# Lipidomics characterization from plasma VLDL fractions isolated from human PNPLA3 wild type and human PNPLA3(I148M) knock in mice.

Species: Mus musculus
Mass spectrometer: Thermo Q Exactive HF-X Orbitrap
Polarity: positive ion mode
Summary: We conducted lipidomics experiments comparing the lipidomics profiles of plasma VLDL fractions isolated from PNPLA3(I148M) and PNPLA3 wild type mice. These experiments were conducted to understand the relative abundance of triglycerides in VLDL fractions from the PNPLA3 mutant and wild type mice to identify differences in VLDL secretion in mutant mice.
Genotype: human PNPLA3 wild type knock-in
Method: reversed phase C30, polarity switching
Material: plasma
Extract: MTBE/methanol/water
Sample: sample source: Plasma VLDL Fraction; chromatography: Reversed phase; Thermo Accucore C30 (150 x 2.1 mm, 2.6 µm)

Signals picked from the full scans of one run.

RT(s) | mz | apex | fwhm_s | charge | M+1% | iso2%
1529 | 270.1921 | 1.3e5 | 15 | - | - | -
1529 | 371.2152 | 1.2e5 | 15 | - | - | -
1530 | 349.2709 | 2.7e5 | 14 | - | - | -
1530 | 230.1612 | 2.0e5 | 20 | - | - | -
1531 | 275.1613 | 3.3e5 | 30 | - | - | -
1531 | 256.0868 | 2.8e5 | 6 | - | - | -
1531 | 322.1621 | 1.2e5 | 11 | - | - | -
1531 | 254.9075 | 1.1e5 | 24 | - | - | -
1532 | 360.1580 | 2.1e5 | 14 | - | - | -
1532 | 208.1444 | 1.3e5 | 22 | - | - | -
1532 | 323.2552 | 1.1e5 | 12 | - | - | -
1532 | 349.1728 | 1.0e5 | 14 | - | - | -
1532 | 211.1440 | 9.9e4 | 7 | - | - | -
1533 | 259.1875 | 3.3e5 | 14 | - | - | -
1533 | 316.1508 | 2.5e5 | 11 | - | - | -
1533 | 268.1961 | 2.2e5 | 14 | - | - | -
1533 | 225.1080 | 1.6e5 | 12 | - | - | -
1533 | 435.2207 | 1.3e5 | 9 | - | - | -
1533 | 231.1815 | 1.3e5 | 13 | - | - | -
1533 | 204.1594 | 1.2e5 | 22 | - | - | -
1533 | 222.1793 | 1.1e5 | 15 | - | - | -
1533 | 206.1398 | 1.1e5 | 13 | - | - | -
1533 | 263.2229 | 1.1e5 | 19 | - | - | -
1533 | 373.9629 | 1.0e5 | 5 | - | - | -
1534 | 292.1515 | 3.4e5 | 15 | - | - | -
1534 | 333.2759 | 1.3e5 | 21 | - | - | -
1534 | 384.2867 | 1.3e5 | 6 | - | - | -
1537 | 288.1781 | 3.9e5 | 20 | - | - | -
1537 | 296.1829 | 1.1e5 | 23 | - | - | -
1538 | 227.1769 | 4.1e5 | 16 | - | - | -
1538 | 260.1830 | 1.6e5 | 11 | - | - | -
1538 | 301.1980 | 1.8e5 | 13 | - | - | -
1538 | 214.1663 | 1.6e5 | 17 | - | - | -
1538 | 274.1655 | 1.3e5 | 11 | - | - | -
1538 | 205.0748 | 1.1e5 | 15 | - | - | -
1539 | 314.1930 | 2.0e5 | 12 | - | - | -
1539 | 272.1833 | 1.6e5 | 12 | - | - | -
1539 | 359.2151 | 1.5e5 | 15 | - | - | -
1540 | 225.1606 | 3.8e5 | 14 | - | - | -
1540 | 242.1612 | 3.0e5 | 43 | - | - | -
1541 | 294.1670 | 2.4e5 | 23 | - | - | -
1542 | 261.1668 | 1.3e5 | 9 | - | - | -
1543 | 302.1932 | 2.1e5 | 18 | - | - | -
1544 | 248.1616 | 1.4e5 | 15 | - | - | -
1544 | 247.0497 | 1.4e5 | 34 | - | - | -
1545 | 399.2444 | 1.5e5 | 17 | - | - | -
1545 | 323.9315 | 1.3e5 | 33 | - | - | -
1545 | 225.0550 | 1.3e5 | 29 | - | - | -
1545 | 244.0857 | 1.3e5 | 20 | - | - | -
1546 | 227.0904 | 3.3e5 | 24 | - | - | -
1546 | 296.9706 | 2.4e5 | 30 | - | - | -
1546 | 228.1648 | 1.3e5 | 20 | - | - | -
1546 | 245.0811 | 1.3e5 | 31 | - | - | -
1547 | 316.0016 | 2.2e5 | 25 | - | - | -
1547 | 351.1285 | 1.9e5 | 22 | - | - | -
1547 | 245.0543 | 3.6e5 | 32 | - | - | -
1547 | 209.0428 | 1.1e5 | 36 | - | - | -
1548 | 218.0714 | 2.2e5 | 21 | - | - | -
1548 | 220.0696 | 1.1e5 | 19 | - | - | -
1549 | 204.0551 | 1.0e5 | 21 | - | - | -
1550 | 228.0075 | 4.1e5 | 4 | - | - | -
1550 | 224.0118 | 4.0e5 | 4 | - | - | -
1550 | 223.9885 | 3.2e5 | 4 | - | - | -
1550 | 259.0700 | 1.0e5 | 14 | - | - | -
1552 | 248.1057 | 1.6e5 | 23 | - | - | -
1552 | 294.1109 | 1.4e5 | 20 | - | - | -
1553 | 225.0655 | 2.1e5 | 43 | - | - | -
1561 | 220.9347 | 1.0e5 | 58 | - | - | -
1614 | 201.0083 | 2.6e5 | 4 | - | - | -
1614 | 256.0868 | 2.5e5 | 4 | - | - | -
1614 | 223.0148 | 1.5e5 | 4 | - | - | -
1615 | 417.1755 | 1.0e5 | 76 | - | - | -
